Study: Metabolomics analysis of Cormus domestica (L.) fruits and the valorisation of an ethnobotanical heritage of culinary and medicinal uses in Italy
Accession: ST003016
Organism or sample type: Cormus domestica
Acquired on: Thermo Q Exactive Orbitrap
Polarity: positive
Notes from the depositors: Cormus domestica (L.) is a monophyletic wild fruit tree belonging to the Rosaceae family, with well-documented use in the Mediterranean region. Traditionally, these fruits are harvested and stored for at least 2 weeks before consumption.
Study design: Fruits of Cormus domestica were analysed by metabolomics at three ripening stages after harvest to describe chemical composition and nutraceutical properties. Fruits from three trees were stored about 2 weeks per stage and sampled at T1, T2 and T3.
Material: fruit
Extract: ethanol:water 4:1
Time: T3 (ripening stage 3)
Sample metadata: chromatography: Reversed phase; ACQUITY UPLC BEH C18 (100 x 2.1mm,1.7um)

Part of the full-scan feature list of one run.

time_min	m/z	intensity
0.77	200.0439	9.4e5
0.79	113.0595	3.3e6
0.79	139.0387	1.3e6
0.80	231.0836	2.0e6
0.80	182.0289	9.5e5
0.81	113.0595	3.2e6
0.83	139.0388	1.3e6
0.86	180.1017	5.3e6
0.86	135.1013	9.6e5
0.87	188.0551	3.0e6
0.87	157.0833	1.7e6
0.87	117.0908	1.2e6
0.89	115.0389	7.9e6
0.90	269.1072	2.6e6
0.90	265.0229	1.6e6
0.90	233.1493	1.0e6
0.91	152.0704	2.9e6
0.91	120.9807	1.6e6
0.91	136.0615	1.8e6
0.92	232.9966	1.2e6
0.93	166.0708	2.3e6
0.94	248.9691	8.9e5
0.94	115.0389	7.7e6
0.94	149.0443	2.4e6
0.96	301.0892	2.3e6
1.01	168.0878	9.4e5
1.02	284.0988	9.8e5
1.03	120.9807	1.7e6
1.03	231.0836	1.5e6
1.03	284.1338	9.4e5
1.04	289.0892	3.5e6
1.05	130.9650	8.9e5
1.06	133.1051	6.4e6
1.06	255.2316	1.7e6
1.06	271.2630	1.0e6
1.06	257.2472	9.4e5
1.08	331.0787	1.9e6
1.10	132.0735	9.1e5
1.11	310.1495	1.0e6
1.11	293.1229	3.4e6
1.12	113.0596	4.9e6
1.12	607.2205	3.0e6
1.12	124.0756	1.4e6
1.13	115.0389	6.1e6
1.16	152.0705	4.3e6
1.19	399.1259	9.3e5
1.19	153.0520	1.2e6
1.27	203.1389	1.2e6
1.27	120.9807	1.7e6
1.28	298.1859	1.0e6
1.28	202.1072	2.1e6
1.28	325.0892	1.7e6
1.30	169.0468	4.4e6
1.34	120.9807	1.7e6
1.34	189.1232	1.2e6
1.38	289.0319	9.3e5
1.38	173.0781	1.8e6
1.40	268.1026	6.7e6
1.40	399.1259	9.5e5
1.41	215.0548	7.2e6
1.41	233.0654	6.0e6
1.41	263.0760	9.5e5
1.42	251.0759	1.4e6
1.45	159.1126	1.1e6
1.47	206.0446	2.0e6
1.50	139.0388	1.7e6
1.52	323.0736	1.2e6
1.54	120.9807	1.9e6
1.57	159.0130	3.9e6
1.60	87.0803	2.6e6
1.60	120.9807	1.9e6
1.64	201.1094	1.4e6
1.67	232.1177	9.6e5
1.71	262.1647	1.1e6
1.75	120.9807	1.8e6
1.76	244.2018	2.0e6
1.78	120.9807	1.9e6
1.81	149.9608	3.0e6
1.87	183.0626	7.7e6
1.87	161.0807	8.9e5
1.88	125.0596	2.4e6
1.88	120.9807	2.0e6
1.88	143.0701	1.2e6
1.88	245.1357	1.1e6
1.90	136.1119	3.4e6
1.92	187.0079	1.3e6
1.94	172.9922	1.8e6
1.96	102.9701	4.0e6
1.96	120.9807	2.0e6
1.96	144.9973	1.5e6
1.96	141.0544	1.0e6
1.98	329.1204	1.1e6
1.99	225.0730	1.4e6
1.99	220.1177	9.6e5
2.00	138.0912	8.1e6
2.00	102.9701	3.9e6
2.00	149.0024	2.2e6
2.01	159.9690	1.8e6
2.01	111.0231	1.6e6
2.01	121.9660	1.2e6
